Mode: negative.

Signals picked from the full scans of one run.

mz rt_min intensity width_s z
195.807 10.80 6.9e1 5 -
197.804 11.04 6.9e1 7 -
162.838 11.09 6.1e1 50 -
160.840 11.12 6.8e1 28 -
197.806 11.22 8.4e1 12 -
170.831 11.25 6.9e1 30 -
195.808 11.42 6.1e1 11 -
197.807 11.55 8.1e1 18 -
170.829 11.56 6.9e1 7 -
116.926 11.73 1.2e2 295 -
195.806 11.90 6.5e1 4 -
197.806 12.03 7.4e1 27 -
170.832 12.18 7.2e1 42 -
197.807 12.24 6.2e1 7 -
172.829 12.44 7.6e1 57 -
197.805 12.57 6.9e1 20 -
115.919 12.63 6.1e1 46 -
197.807 12.71 6.4e1 11 -
168.834 12.73 6.2e1 16 -
168.834 12.83 6.1e1 14 -
197.807 12.84 6.8e1 13 -
485.275 12.86 7.6e1 16 -
485.280 13.01 1.1e2 5 -
168.833 13.14 6.1e1 4 -
485.278 13.17 9.7e1 13 1
170.832 13.17 1.0e2 88 -
115.919 13.17 7.7e1 27 -
263.161 13.20 1.1e2 16 -
115.917 13.32 7.3e1 6 -
168.835 13.60 7.6e1 14 -
170.830 13.74 1.0e2 9 -
170.833 13.83 1.1e2 12 -
172.830 13.91 9.6e1 87 -
405.261 14.11 6.2e1 6 -
172.831 14.15 9.1e1 13 -
170.832 14.34 1.1e2 36 -
172.829 14.35 9.4e1 35 -
134.891 14.52 6.1e1 5 -
655.407 14.54 8.5e1 4 -
168.836 14.55 7.6e1 74 -
405.264 14.55 7.4e1 27 -
655.415 14.62 1.0e2 9 -
172.829 14.79 7.8e1 10 -
405.266 14.86 8.5e1 3 -
172.833 14.98 8.4e1 7 -
172.829 15.05 7.0e1 11 -
134.891 15.12 6.9e1 10 -
395.255 15.20 1.2e2 8 -
172.831 15.21 6.2e1 10 -
263.162 15.24 6.5e1 5 -
117.925 15.41 7.2e1 63 -
901.675 15.42 6.5e1 13 -
116.923 15.42 3.1e2 101 -
887.674 15.42 6.5e1 10 -
263.165 15.50 7.1e1 5 -
627.434 15.53 1.1e2 14 -
263.162 15.55 7.5e1 6 -
902.674 15.65 7.3e1 9 -
381.277 15.65 7.1e1 7 -
494.102 15.69 7.0e1 18 -
887.685 15.74 8.2e1 25 -
405.264 15.79 1.4e2 55 -
494.100 15.80 1.1e2 11 1
199.848 15.80 6.9e1 33 -
492.105 15.83 9.8e1 16 1
409.269 15.86 6.9e1 5 -
451.336 15.86 6.5e1 6 -
195.808 15.90 7.7e1 8 -
887.688 15.91 9.1e1 6 1
263.164 15.94 8.5e1 11 -
195.811 15.94 7.0e1 13 -
467.313 15.97 4.1e2 8 1
453.333 15.97 8.0e1 7 1
197.806 16.02 1.1e2 21 -
409.271 16.03 6.9e1 4 -
160.842 16.04 1.2e2 5 -
451.329 16.06 6.7e1 5 -
887.679 16.07 1.0e2 39 -
656.505 16.07 8.6e1 12 -
263.165 16.08 9.5e1 8 -
199.803 16.08 6.9e1 13 -
655.501 16.09 1.6e2 15 -
888.681 16.09 6.8e1 13 -
197.807 16.12 1.2e2 6 -
808.373 16.17 1.2e2 8 -
685.505 16.19 1.6e2 17 -
481.326 16.19 1.4e2 7 1
263.161 16.20 9.6e1 10 -
684.503 16.21 5.1e2 16 -
903.676 16.21 1.1e2 41 -
200.855 16.21 7.3e1 32 -
809.367 16.22 7.4e1 14 -
808.364 16.24 1.3e2 14 -
683.498 16.25 1.0e3 15 -
197.807 16.25 1.3e2 4 -
903.664 16.26 8.6e1 6 1
574.431 16.28 1.8e2 13 -
810.363 16.28 1.3e2 14 -
199.804 16.28 8.5e1 30 -
465.333 16.30 6.2e1 19 -
453.329 16.31 6.3e1 3 -
572.421 16.32 2.0e3 17 1
197.806 16.33 1.5e2 47 -
195.809 16.33 1.1e2 37 -
845.602 16.33 6.5e1 25 -
495.341 16.34 1.0e2 5 -
451.327 16.34 8.7e1 9 -
1050.778 16.34 6.7e1 2 -
902.670 16.39 2.2e2 38 -
160.840 16.39 1.3e2 54 -
481.327 16.40 7.6e1 9 -
405.264 16.41 1.6e2 71 1
1049.790 16.41 9.0e1 12 1
481.332 16.41 8.9e1 7 -
162.838 16.41 1.3e2 53 -
685.497 16.41 9.6e1 7 -
219.840 16.41 6.7e1 4 -
423.321 16.43 1.1e2 4 -
263.163 16.44 1.1e2 36 -
495.306 16.45 6.1e2 5 1
915.678 16.45 8.6e1 10 -
903.667 16.47 9.6e1 5 -
712.492 16.47 6.4e1 7 -
1049.792 16.49 1.1e2 4 -
902.671 16.50 2.1e2 22 -
711.494 16.50 1.2e2 9 -
713.475 16.50 1.1e2 12 1
613.451 16.50 8.7e1 10 -
496.314 16.52 8.5e1 7 -
697.490 16.53 6.1e1 8 -
873.660 16.57 6.8e1 6 -
451.312 16.57 1.4e3 4 1
916.683 16.58 6.7e1 6 -
669.492 16.58 6.6e1 4 -
467.339 16.61 2.0e2 5 -
195.806 16.61 9.8e1 3 -
713.489 16.61 7.6e1 8 -
888.682 16.63 6.7e1 34 1
903.674 16.63 1.0e2 16 -
481.327 16.64 6.2e1 4 -
915.676 16.66 1.1e2 10 -
669.492 16.68 8.5e1 2 -
1077.781 16.68 6.5e1 14 -
873.668 16.70 6.9e1 9 -
917.672 16.71 7.7e1 15 -
509.332 16.74 8.6e1 5 -
1005.752 16.75 6.9e1 16 -
903.684 16.79 9.1e1 7 -
671.501 16.79 8.6e1 4 1
815.589 16.81 6.9e1 7 -
697.504 16.82 1.7e2 12 1
1005.749 16.84 7.1e1 13 1
873.657 16.84 6.2e1 7 -
669.505 16.85 1.3e2 25 -
467.327 16.85 1.1e2 17 -
713.500 16.85 8.9e1 6 -
929.690 16.85 8.5e1 11 -
1077.777 16.85 8.0e1 16 -
1136.838 16.85 6.2e1 5 -
573.430 16.85 1.4e2 9 -
685.505 16.85 7.7e1 4 -
831.592 16.85 6.4e1 4 -
495.321 16.86 9.7e1 8 -
916.670 16.86 9.3e1 18 1
889.673 16.86 6.1e1 21 -
917.676 16.87 9.2e1 6 -
1119.828 16.87 6.3e1 15 1
481.342 16.88 1.1e2 8 -
452.321 16.88 8.8e1 5 -
902.675 16.89 1.9e2 25 -
670.508 16.89 6.5e1 12 -
1051.793 16.90 1.2e2 32 -
437.335 16.90 7.2e2 4 1
452.327 16.91 8.2e1 14 -
577.443 16.94 8.5e1 5 -
200.854 16.94 8.3e1 17 -
1136.846 16.99 6.6e1 3 -
888.675 17.00 8.9e1 10 -
859.583 17.00 8.1e1 6 1
495.336 17.02 3.0e2 7 1
917.673 17.04 1.1e2 15 -
929.678 17.04 6.7e1 13 -
465.324 17.05 2.4e3 3 -
466.334 17.05 8.8e2 4 -
467.331 17.05 2.7e2 6 1
887.674 17.06 1.4e2 43 -
1063.769 17.06 1.2e2 41 -
195.811 17.06 8.8e1 5 -
699.498 17.06 3.2e2 9 1
1135.825 17.06 8.5e1 31 1
1049.788 17.07 3.3e2 48 1
697.505 17.07 2.7e2 9 1
452.399 17.07 1.2e2 5 -
670.502 17.07 6.2e1 8 -
479.312 17.08 6.4e2 3 1
1064.774 17.11 9.3e1 26 -
200.855 17.12 9.7e1 6 -
481.325 17.14 7.6e2 6 1
482.329 17.14 2.5e2 6 1
572.422 17.14 1.6e2 19 -
